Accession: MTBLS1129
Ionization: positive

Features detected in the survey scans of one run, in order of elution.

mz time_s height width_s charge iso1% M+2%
118.122 169 6.6e3 19 - - -
521.784 170 7.5e3 2 2 59 -
561.328 170 4.2e3 2 - - -
476.310 170 2.1e4 3 - - -
747.909 170 4.9e3 2 2 100 -
492.291 170 4.7e3 2 2 66 -
347.125 170 4.0e3 1 - - -
476.304 170 2.4e4 2 1 21 -
481.261 170 1.8e4 2 1 20 -
498.946 170 1.2e4 2 3 82 -
471.942 170 5.3e3 2 3 87 -
459.277 170 4.6e3 2 - - -
511.596 170 4.2e3 2 - - -
255.010 170 3.8e3 28 - - -
690.357 170 3.5e3 3 2 79 -
235.178 171 7.7e3 2 - - -
585.812 171 3.7e3 2 - - -
536.786 171 3.7e3 2 - - -
597.990 171 7.6e3 3 - - -
308.482 171 7.0e3 3 - - -
299.492 171 5.9e3 3 2 36 -
431.997 171 1.4e4 3 1 20 -
147.035 171 5.4e3 213 - - -
273.955 172 6.1e3 3 - - -
541.752 172 1.6e4 2 2 54 -
565.608 172 5.6e3 2 3 105 -
500.192 172 9.6e3 2 - - -
469.502 172 9.2e3 3 2 62 -
542.248 172 8.4e3 2 2 39 -
481.217 172 7.0e3 2 2 46 -
565.314 172 6.6e3 2 2 58 -
333.797 172 6.6e3 2 - - -
961.427 172 5.7e3 2 1 51 -
554.261 172 5.1e3 2 3 70 -
374.153 172 5.0e3 2 3 60 -
526.307 172 3.7e3 5 - - -
469.750 172 1.2e4 2 - - -
796.385 172 7.1e3 2 1 49 -
454.240 172 6.0e3 3 3 71 -
412.423 172 5.4e3 2 - - -
663.329 172 5.1e3 3 2 74 -
625.998 172 5.1e3 2 3 84 -
501.603 172 4.6e3 2 3 64 -
360.187 173 2.3e4 2 3 59 -
539.778 173 1.4e4 2 2 55 -
804.368 173 1.2e4 2 2 82 -
322.352 173 1.2e4 2 - - -
549.232 173 1.0e4 2 3 100 -
531.794 173 9.2e3 2 2 53 -
322.555 173 8.9e3 2 - - -
403.442 173 8.8e3 2 - - -
531.254 173 7.9e3 3 3 94 -
412.178 173 7.7e3 2 - - -
398.695 173 7.5e3 2 2 67 -
398.943 173 6.8e3 3 - - -
521.039 173 6.4e3 2 - - -
442.557 173 6.3e3 3 3 62 -
886.519 173 6.0e3 2 1 48 -
663.341 173 4.8e3 3 2 79 -
815.350 173 4.8e3 2 - - -
823.337 173 4.7e3 2 2 101 -
543.909 173 4.3e3 2 1 44 -
487.556 173 3.9e3 2 - - -
558.752 173 3.9e3 3 - - -
541.906 173 3.6e3 2 - - -
408.180 173 3.5e3 2 2 66 -
540.276 173 7.0e3 3 - - -
322.755 173 4.5e3 2 - - -
698.363 173 4.1e3 4 1 44 -
550.763 173 3.7e3 2 2 64 -
416.248 173 9.5e3 2 2 36 -
562.625 173 8.3e3 2 3 76 -
218.974 174 4.9e3 4 - - -
255.945 174 1.4e4 4 - - -
585.327 174 8.7e3 2 - - -
585.837 174 4.9e3 2 - - -
520.333 175 1.7e4 2 - - -
525.286 175 1.2e4 2 - - -
272.936 175 9.1e3 3 - - -
394.857 175 6.9e3 2 - - -
591.789 175 6.2e3 2 2 60 -
750.872 175 5.6e3 2 2 90 -
456.212 176 2.2e4 2 2 41 -
437.236 176 1.8e4 2 2 45 -
304.478 176 1.4e4 2 3 43 -
572.815 176 1.4e4 2 - - -
477.918 176 9.0e3 2 3 78 -
331.651 176 8.7e3 2 - - -
394.862 176 6.7e3 3 3 52 -
583.798 176 6.5e3 2 2 50 -
406.677 176 5.5e3 2 - - -
407.141 176 4.1e3 2 - - -
873.463 176 2.5e4 2 1 37 -
564.316 176 2.5e4 2 2 59 -
304.212 176 4.1e3 2 - - -
389.195 176 4.6e3 3 3 88 -
565.329 176 4.4e3 2 - - -
528.793 176 4.0e3 2 2 53 -
400.906 177 5.0e3 3 - - -
400.243 177 2.2e4 2 3 61 -
599.848 177 2.1e4 2 2 61 -
610.845 177 1.1e4 2 2 60 -
514.801 177 9.2e3 3 2 66 -
345.900 177 6.8e3 2 - - -
621.835 177 5.4e3 2 - - -
236.070 177 3.6e3 6 - - -
433.965 177 1.6e4 3 - - -
671.810 177 1.5e4 2 2 79 -
434.220 177 1.5e4 2 - - -
460.860 177 8.8e3 2 3 68 -
563.281 177 8.8e3 2 2 47 -
412.883 177 5.0e3 2 3 62 -
578.954 177 4.1e3 4 - - -
578.285 178 7.2e3 4 1 25 -
571.324 178 1.9e4 2 2 55 -
441.764 178 6.1e3 1 2 31 -
257.979 178 5.0e3 2 - - -
441.509 178 4.6e3 2 - - -
588.344 178 4.2e3 2 3 66 -
606.845 178 1.3e4 2 2 71 -
569.306 178 7.1e3 2 - - -
167.549 178 5.6e3 262 - - -
571.659 178 4.5e3 2 - - -
381.845 179 1.2e4 2 3 69 -
564.358 179 1.1e4 2 1 28 -
578.293 179 6.8e3 3 3 107 -
255.945 179 1.4e4 12 - - -
523.938 179 8.6e3 2 3 85 -
524.265 179 7.4e3 3 3 56 -
375.377 179 7.2e3 2 - - -
648.332 179 6.0e3 2 2 76 -
375.580 179 4.0e3 2 - - -
468.969 179 2.7e4 2 - - -
468.719 179 2.5e4 2 2 66 -
624.617 179 1.6e4 2 3 102 -
917.444 179 1.2e4 2 2 106 -
405.526 179 9.2e3 2 3 53 -
375.176 179 7.6e3 3 - - -
469.468 179 6.4e3 2 - - -
478.206 179 5.8e3 2 - - -
478.453 179 4.9e3 2 - - -
441.294 179 4.9e3 2 - - -
464.974 179 4.9e3 2 2 41 -
464.723 179 4.8e3 2 2 78 -
619.292 179 3.9e3 2 3 94 -
637.263 180 3.9e3 3 3 103 -
437.253 180 2.9e4 3 2 27 -
183.186 180 7.8e3 2 - - -
436.914 180 7.3e3 2 - - -
654.864 180 7.1e3 2 2 66 -
508.794 180 4.7e3 3 2 71 -
664.670 180 8.9e3 3 3 132 -
316.055 181 2.4e4 2 - - -
198.939 181 2.1e4 1 - - -
188.919 181 1.6e4 1 - - -
318.877 181 1.6e4 1 - - -
231.907 181 1.2e4 16 - - -
151.035 181 1.1e4 121 - - -
120.079 181 8.0e3 2 - - -
100.111 181 7.7e3 2 - - -
280.094 181 6.8e3 1 - - -
229.144 181 5.2e3 2 - - -
541.285 181 1.8e4 2 2 52 -
352.834 181 1.0e4 2 - - -
218.151 181 6.7e3 32 - - -
765.387 181 4.4e3 2 2 71 -
373.843 181 4.2e3 2 - - -
282.903 181 4.0e3 22 - - -
874.401 182 5.0e3 2 - - -
566.935 182 5.2e3 2 3 87 -
218.974 182 4.8e3 5 - - -
456.674 182 4.0e3 2 - - -
179.063 182 3.9e3 3 - - -
553.950 182 2.6e4 2 3 86 -
547.771 182 1.1e4 2 2 80 -
608.385 182 7.5e3 2 1 32 -
830.416 182 6.0e3 2 2 82 -
425.203 182 5.1e3 2 2 48 -
425.454 182 4.4e3 2 - - -
236.070 182 3.5e3 5 - - -
274.137 183 1.0e4 2 - - -
236.999 183 5.9e3 22 - - -
176.554 183 5.1e3 66 - - -
373.244 183 5.0e3 2 - - -
400.194 183 3.9e3 3 - - -
520.270 184 1.5e4 2 3 74 -
397.226 184 5.2e3 2 2 45 -
524.939 184 5.1e3 2 - - -
615.334 184 2.2e4 2 - - -
327.145 184 1.9e4 2 2 29 -
721.344 185 2.9e4 2 2 72 -
505.767 185 2.1e4 2 2 53 -
370.916 185 1.0e4 2 - - -
662.805 185 9.5e3 2 2 69 -
817.934 185 6.0e3 2 2 98 -
588.868 185 5.5e3 3 - - -
740.317 185 5.2e3 2 2 83 -
370.667 185 1.5e4 2 2 29 -
494.222 185 1.2e4 2 3 50 -
370.921 185 1.1e4 3 - - -
558.608 185 8.3e3 2 3 55 -
475.560 185 6.1e3 2 3 81 -
268.190 185 4.9e3 1 - - -
506.533 185 4.0e3 3 - - -
350.168 185 3.8e3 3 - - -
556.990 185 1.0e4 3 3 97 -
792.431 185 6.5e3 2 2 79 -
273.955 185 5.6e3 5 - - -
218.974 185 5.1e3 2 - - -
491.257 185 4.9e3 2 3 83 -
326.064 185 4.7e3 2 - - -
541.277 185 3.5e3 3 3 50 -
406.864 186 8.5e3 2 3 57 -
236.999 186 5.8e3 18 - - -
609.794 186 4.4e3 2 - - -
651.324 187 1.9e4 2 3 85 -
243.206 187 1.7e4 2 1 17 -
663.973 187 4.8e3 3 3 88 -
498.234 187 4.7e3 3 - - -
498.479 187 4.2e3 2 - - -
680.358 187 2.1e4 2 1 29 -
470.982 187 2.0e4 1 - - -
940.511 187 1.8e4 2 1 46 -
481.748 187 1.0e4 2 2 55 -
500.726 187 5.3e3 1 2 51 -
556.327 187 4.7e3 2 - - -
471.485 187 4.4e3 2 - - -
503.733 187 3.9e3 2 - - -
793.437 188 6.3e3 2 - - -
489.324 188 6.0e3 3 - - -
237.002 188 5.6e3 5 - - -
461.751 188 4.7e3 2 - - -
321.501 188 4.2e3 2 3 78 -
236.070 188 3.7e3 13 - - -
912.501 188 9.2e3 2 1 49 -
317.487 188 5.6e3 2 - - -
675.362 188 4.4e3 3 - - -
475.729 188 8.0e3 3 2 51 -
317.491 188 5.7e3 3 3 48 -
467.745 188 4.1e3 3 2 57 -
567.274 188 3.9e3 3 - - -
278.027 188 3.6e3 9 - - -
273.166 189 1.6e4 3 1 13 -
804.429 189 6.0e3 2 2 68 -
713.420 189 5.7e3 2 - - -
804.684 189 5.7e3 2 - - -
455.248 189 3.6e3 2 - - -
713.683 189 1.1e4 2 3 108 -
573.303 189 4.1e3 2 - - -
444.263 189 4.0e3 2 2 52 -
301.071 189 3.9e3 5 - - -
545.256 189 3.5e3 2 - - -
173.081 189 5.6e3 3 - - -
716.372 189 4.9e3 2 2 50 -
229.142 190 1.6e4 6 1 13 -
217.107 190 9.2e3 3 - - -
257.975 190 5.3e3 13 - - -
240.089 190 4.1e3 4 - - -
570.279 190 3.9e3 3 - - -
436.946 190 3.5e3 2 - - -
569.273 191 2.0e4 2 3 88 -
241.105 191 1.7e4 2 - - -
436.696 191 3.9e3 3 - - -
505.297 191 8.9e3 2 3 75 -
477.304 191 6.6e3 3 2 58 -
229.139 191 1.2e4 4 - - -
544.281 191 5.0e3 2 2 44 -
612.879 191 3.6e3 1 2 72 -
574.313 192 4.1e3 2 - - -
188.068 192 5.7e3 4 - - -
626.864 192 5.7e3 2 2 63 -
273.955 192 5.4e3 4 - - -
430.242 193 2.8e4 2 1 23 -
271.114 193 4.8e3 2 - - -
272.933 193 9.1e3 17 - - -
619.341 193 1.1e4 2 1 33 -
329.148 193 3.8e3 2 - - -
255.010 193 3.6e3 5 - - -
257.975 194 5.5e3 4 - - -
255.945 194 1.4e4 2 - - -
265.223 194 3.6e3 2 - - -
633.543 194 3.6e3 1 - - -
431.708 194 1.3e4 2 2 47 -
689.899 194 6.7e3 2 - - -
199.187 194 5.6e3 103 - - -
620.991 194 4.6e3 2 - - -
791.425 194 3.9e3 3 - - -
671.844 195 1.3e4 3 2 72 -
460.882 195 3.6e3 3 - - -
218.977 195 4.6e3 8 - - -
645.342 195 4.3e3 2 2 70 -
427.882 196 2.8e4 2 3 70 -
641.323 196 2.3e4 2 2 67 -
633.337 196 2.3e4 2 2 62 -
563.808 196 8.4e3 2 2 62 -
440.534 196 5.3e3 2 3 84 -
422.558 196 5.3e3 2 3 72 -
232.166 196 4.5e3 3 - - -
580.304 196 4.2e3 2 - - -
259.199 196 2.7e4 2 1 14 -
652.314 196 6.2e3 2 2 70 -
660.293 196 5.5e3 2 2 71 -
126.991 196 5.5e3 42 - - -
666.340 196 4.7e3 3 - - -
218.974 197 5.0e3 12 - - -
149.044 197 7.6e3 2 - - -
256.168 197 4.9e3 2 - - -
255.942 197 1.4e4 5 - - -
203.063 198 1.3e4 4 - - -
299.109 198 2.2e4 2 1 11 -
677.332 198 7.2e3 3 2 81 -
315.077 198 5.4e3 2 - - -
717.389 198 4.3e3 2 - - -
550.961 198 3.7e3 2 - - -
406.653 198 9.8e3 2 2 34 -
273.955 198 5.2e3 3 - - -
378.175 198 4.2e3 3 2 47 -
528.716 199 4.2e3 2 2 57 -
301.074 199 3.6e3 23 - - -
666.853 199 4.7e3 3 2 83 -
285.131 199 1.3e4 2 - - -
743.393 200 8.2e3 2 3 117 -
361.138 200 8.6e3 2 - - -
819.048 200 6.6e3 3 - - -
247.086 200 6.2e3 3 - - -
689.018 200 5.4e3 2 3 124 -
845.968 200 8.0e3 3 - - -
125.015 200 7.2e3 2 - - -
659.828 200 5.0e3 4 - - -
606.294 200 4.5e3 3 - - -
605.970 200 3.6e3 3 3 92 -
177.952 201 6.3e3 48 - - -
744.590 201 4.9e3 3 - - -
240.150 201 2.4e4 2 - - -
779.614 201 8.2e3 3 - - -
257.975 201 4.8e3 8 - - -
714.815 201 7.4e3 5 - - -
555.255 201 5.3e3 2 2 55 -
678.854 201 9.6e3 3 2 74 -
370.508 201 8.6e3 2 3 54 -
857.571 201 8.1e3 4 - - -
846.068 201 7.6e3 5 - - -
714.730 201 5.9e3 4 - - -
509.249 201 5.5e3 3 - - -
939.855 201 5.1e3 3 3 100 -
952.632 201 4.7e3 5 - - -
339.840 201 4.6e3 2 - - -
490.277 202 2.7e4 2 2 52 -
846.167 202 6.2e3 4 - - -
939.964 202 6.0e3 3 - - -
846.271 202 6.0e3 4 - - -
282.903 202 3.9e3 14 - - -
952.522 202 3.7e3 5 - - -
639.027 202 1.1e4 2 3 110 -
940.072 202 5.3e3 6 - - -
257.135 202 4.4e3 3 - - -
942.393 202 4.1e3 2 2 74 -
237.002 203 6.2e3 4 - - -
694.413 203 3.9e3 2 2 73 -
282.907 203 3.5e3 5 - - -
176.552 203 4.4e3 6 - - -
274.202 203 3.8e3 3 - - -
830.459 204 1.4e4 3 - - -
922.618 204 1.1e4 3 - - -
922.729 204 9.8e3 4 - - -
830.659 204 9.7e3 2 - - -
830.356 204 1.5e4 4 - - -
830.557 204 1.2e4 4 - - -
922.842 204 6.6e3 4 - - -
830.857 204 4.9e3 4 - - -
922.504 204 1.0e4 4 - - -
755.237 204 9.7e3 2 - - -
584.353 204 5.6e3 2 3 93 -
758.580 204 4.0e3 2 - - -
272.936 205 8.7e3 3 - - -
812.417 205 1.4e4 2 1 41 -
425.686 205 7.5e3 2 2 49 -
388.192 205 1.4e4 2 2 44 -
388.693 205 7.8e3 3 - - -
203.064 206 1.7e4 3 - - -
255.942 206 1.4e4 4 - - -
525.795 206 1.4e4 2 2 64 -
637.868 207 8.0e3 2 2 103 -
282.907 207 3.9e3 3 - - -
255.010 207 3.7e3 13 - - -
444.258 207 4.4e3 2 - - -
272.933 207 9.2e3 3 - - -
573.276 208 3.7e3 2 1 51 -
304.247 209 1.1e4 2 1 18 -
229.139 209 6.8e3 3 1 17 -
256.954 209 3.7e3 35 - - -
218.974 209 4.4e3 1 - - -
273.951 210 4.8e3 2 - - -
278.027 210 3.6e3 2 - - -
331.208 210 1.1e4 4 - - -
98.985 211 6.5e3 3 - - -
205.059 211 3.5e3 2 - - -
183.078 211 3.5e3 2 - - -
316.054 211 1.8e4 2 - - -
318.877 211 1.4e4 2 - - -
